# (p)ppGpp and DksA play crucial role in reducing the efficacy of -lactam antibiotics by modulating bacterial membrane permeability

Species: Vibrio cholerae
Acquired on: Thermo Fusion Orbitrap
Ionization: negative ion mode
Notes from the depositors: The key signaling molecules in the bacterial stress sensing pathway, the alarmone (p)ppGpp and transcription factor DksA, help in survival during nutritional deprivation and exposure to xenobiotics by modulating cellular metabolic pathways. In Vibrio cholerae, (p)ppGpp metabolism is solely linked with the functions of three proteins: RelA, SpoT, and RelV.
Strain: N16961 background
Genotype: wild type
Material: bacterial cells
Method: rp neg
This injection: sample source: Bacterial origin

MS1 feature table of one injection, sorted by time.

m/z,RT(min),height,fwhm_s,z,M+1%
230.7664,0.32,4.8e3,14,-,-
179.9811,0.32,4.3e3,19,-,-
312.8598,0.32,3.4e3,12,-,-
476.8296,0.32,3.4e3,12,-,-
91.0145,0.35,1.6e4,12,-,-
158.8466,0.35,4.6e3,23,-,-
193.0353,0.35,3.8e3,27,-,-
557.8114,0.35,3.8e3,23,-,-
443.8311,0.38,7.5e3,19,-,-
165.9291,0.38,5.0e3,16,-,-
523.7743,0.38,4.8e3,7,-,-
98.9557,0.38,4.7e3,27,-,-
542.8217,0.38,4.7e3,19,-,-
161.8851,0.38,4.7e3,19,-,-
491.8247,0.38,3.6e3,14,-,-
157.9312,0.38,3.1e3,11,-,-
262.9119,0.41,1.1e4,21,-,-
416.8467,0.41,6.8e3,14,-,-
152.9253,0.41,6.2e3,18,-,-
289.8904,0.41,4.3e3,7,-,-
209.9191,0.44,1.8e4,30,-,-
138.8600,0.44,9.0e3,14,-,-
182.9193,0.44,8.5e3,16,-,-
311.8519,0.44,5.1e3,16,-,-
342.8546,0.44,4.8e3,16,-,-
98.9066,0.44,4.7e3,19,-,-
340.8598,0.44,4.1e3,18,-,-
149.0242,0.44,3.7e3,11,-,-
160.8436,0.44,3.7e3,23,-,-
190.8887,0.44,3.3e3,16,-,-
365.8150,0.44,3.1e3,14,-,-
138.8902,0.44,3.0e3,16,-,-
243.8995,0.46,3.5e4,16,-,-
233.9308,0.46,3.0e4,16,-,-
226.9093,0.46,2.4e4,18,-,-
119.9468,0.46,2.0e4,27,-,-
309.8565,0.46,1.6e4,12,-,-
245.8949,0.46,1.5e4,14,-,-
102.9334,0.46,1.4e4,19,-,-
91.0135,0.46,1.2e4,18,-,-
